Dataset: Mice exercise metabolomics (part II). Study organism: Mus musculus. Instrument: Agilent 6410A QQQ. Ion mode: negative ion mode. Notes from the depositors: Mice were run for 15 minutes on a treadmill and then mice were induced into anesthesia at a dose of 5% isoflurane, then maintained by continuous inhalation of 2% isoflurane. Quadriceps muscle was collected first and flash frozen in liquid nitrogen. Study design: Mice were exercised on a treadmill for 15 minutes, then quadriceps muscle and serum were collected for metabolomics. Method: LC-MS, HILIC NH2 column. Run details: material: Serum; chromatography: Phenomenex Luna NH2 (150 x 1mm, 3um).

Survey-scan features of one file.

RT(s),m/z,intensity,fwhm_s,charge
1243,258.922,3.9e3,9,1
1244,172.959,1.2e4,9,1
1246,232.925,2.0e4,9,-
1247,288.912,5.9e3,101,-
1248,232.927,2.1e4,113,-
1250,210.936,6.8e3,7,-
1252,154.952,7.6e3,14,-
1254,288.917,5.9e3,7,-
1263,208.937,1.4e4,94,-
1265,175.047,6.9e3,23,-
1266,286.914,1.3e4,78,-
1278,210.934,6.8e3,60,-
1279,154.950,7.7e3,32,-
1282,258.926,4.7e3,9,-
1283,207.073,4.9e3,42,1
1297,154.952,6.7e3,8,-
1302,258.926,4.9e3,10,-
1315,210.934,6.2e3,35,-
1340,258.926,5.9e3,13,-
1344,232.930,1.8e4,9,-
1348,210.932,5.6e3,11,1
1350,258.923,5.9e3,63,-
1352,208.936,1.2e4,11,-
1352,286.914,1.1e4,59,-
1354,288.911,4.9e3,11,-
1355,154.949,8.9e3,68,-
1356,207.071,4.4e3,13,-
1360,172.964,1.6e4,6,1
1360,154.953,8.0e3,6,-
1361,232.928,1.8e4,35,1
1362,207.072,5.2e3,31,1
1369,258.924,6.9e3,33,-
1371,210.934,5.4e3,35,-
1388,172.960,1.7e4,30,-
1388,208.936,1.2e4,9,-
1388,154.949,9.3e3,26,-
1392,258.926,7.5e3,9,-
1401,207.071,4.7e3,8,-
1404,154.949,8.9e3,8,-
1409,258.924,7.1e3,26,-
1413,208.939,1.2e4,51,-
1415,175.047,9.5e3,48,-
1431,154.952,1.0e4,53,-
1433,286.915,1.1e4,99,-
1441,210.937,5.0e3,13,-
1445,210.935,6.5e3,37,-
1452,258.924,7.7e3,69,-
1454,232.928,1.9e4,99,-
1457,312.911,4.5e3,136,-
1479,208.937,1.2e4,53,-
1484,207.073,6.0e3,102,-
1488,175.046,9.6e3,58,-
1490,154.950,1.1e4,59,-
1491,336.901,6.7e3,232,-
1491,210.933,5.5e3,13,-
1493,258.928,8.2e3,39,-
1496,232.933,1.8e4,5,-
1498,210.939,5.7e3,5,-
1501,154.951,1.1e4,7,-
1503,336.904,7.0e3,19,-
1504,208.941,1.3e4,25,-
1509,210.934,5.4e3,9,-
1511,172.964,1.9e4,19,-
1511,232.930,1.9e4,19,-
1511,175.049,1.0e4,19,-
1513,207.075,5.8e3,19,-
1525,312.911,4.9e3,76,-
1530,210.934,5.5e3,12,-
1531,207.073,5.7e3,15,-
1532,258.924,7.1e3,18,-
1534,172.962,2.0e4,27,-
1539,258.927,7.4e3,12,-
1540,286.916,1.1e4,50,-
1543,232.929,1.9e4,30,-
1544,208.939,1.3e4,30,-
1544,210.937,6.2e3,16,-
1548,207.074,5.7e3,16,-
1550,154.951,1.2e4,53,-
1554,210.934,6.1e3,28,-
1558,288.913,5.2e3,63,-
1559,258.924,7.9e3,28,-
1559,207.072,6.0e3,19,-
1565,232.927,1.9e4,28,-
1574,980.016,6.6e4,268,1
1574,955.972,2.5e4,335,-
1574,957.970,9.2e3,303,-
1574,966.001,9.0e3,105,1
1574,996.011,4.9e3,105,1
1578,232.939,1.9e4,6,-
1579,172.970,2.0e4,6,-
1579,208.948,1.4e4,6,-
1580,210.945,5.9e3,6,-
1587,312.913,4.6e3,35,-
1589,966.001,5.9e3,36,-
1592,258.928,8.1e3,32,-
1593,336.903,6.6e3,15,-
1595,288.918,5.1e3,10,-
1602,232.931,1.9e4,25,-
1607,210.941,7.2e3,13,-
1607,288.915,5.4e3,33,-
1608,172.964,2.4e4,62,-
1609,154.954,1.3e4,32,-
1609,286.917,1.2e4,102,-
1609,247.049,4.8e3,17,-
1613,175.054,1.4e4,7,-
1615,232.936,2.0e4,8,-
1615,208.946,1.6e4,8,-
1616,247.052,5.9e3,8,-
1619,288.922,6.0e3,8,-
1623,154.952,9.3e3,41,1
1623,265.155,7.5e3,9,-
1623,255.238,7.0e3,50,1
1623,249.041,4.3e3,22,-
1624,258.927,4.3e3,53,-
1627,248.979,2.2e4,14,-
1629,232.930,1.9e4,64,-
1629,208.939,1.7e4,126,-
1630,288.915,5.9e3,41,-
1639,247.046,6.9e3,46,-
1652,207.075,9.9e3,79,-
1657,210.936,7.5e3,29,-
1659,175.049,1.6e4,46,1
1671,207.077,1.0e4,12,-
1671,154.954,5.6e3,12,-
1675,255.237,5.3e3,19,-
1676,207.073,1.0e4,19,1
1677,247.045,7.5e3,6,1
1681,154.951,5.7e3,19,-
1681,288.914,5.0e3,81,-
1685,175.049,1.5e4,24,-
1690,255.240,5.8e3,19,-
1693,207.073,9.5e3,6,-
1696,154.951,4.8e3,168,-
1697,207.077,1.1e4,8,-
1697,210.939,6.6e3,16,-
1699,175.051,1.6e4,8,-
1700,286.917,8.8e3,55,-
1718,175.052,1.6e4,8,-
1718,232.933,1.2e4,8,-
1718,207.078,1.1e4,8,-
1720,208.943,1.2e4,8,-
1720,172.966,8.5e3,12,-
1738,210.936,5.8e3,44,-
1742,175.050,1.7e4,11,-
1747,207.076,1.1e4,12,-
1748,288.914,4.1e3,32,-
1751,210.935,5.5e3,92,-
1752,255.237,6.2e3,57,-
1755,172.960,7.8e3,19,-
1757,232.927,1.2e4,18,-
1777,208.939,1.2e4,49,-
1780,248.979,4.5e3,9,-
1781,175.047,1.9e4,257,-
1782,172.961,7.3e3,188,-
1789,232.928,1.1e4,197,-
1789,248.977,5.2e3,108,-
1792,247.045,9.5e3,96,1
1841,208.937,1.1e4,22,-
1845,210.935,5.1e3,118,-
1847,248.976,6.2e3,69,-
1854,207.074,1.2e4,105,-
1886,247.045,1.0e4,61,1
1910,248.975,6.3e3,57,-
1915,249.040,5.0e3,160,-
1922,247.044,1.1e4,26,-
1926,207.072,1.2e4,98,-
1950,255.236,6.2e3,188,-
1952,247.043,1.1e4,32,-
1952,249.038,4.9e3,32,1
1956,980.017,5.1e4,375,1
1956,955.972,3.4e4,85,1
1957,805.987,9.1e3,15,-
1957,119.035,6.8e3,12,-
1967,248.974,6.4e3,5,-
1978,255.233,5.9e3,7,-
1980,248.973,6.4e3,7,-
1982,208.937,1.0e4,39,-
2011,248.975,6.9e3,47,-
2031,249.039,5.1e3,69,1
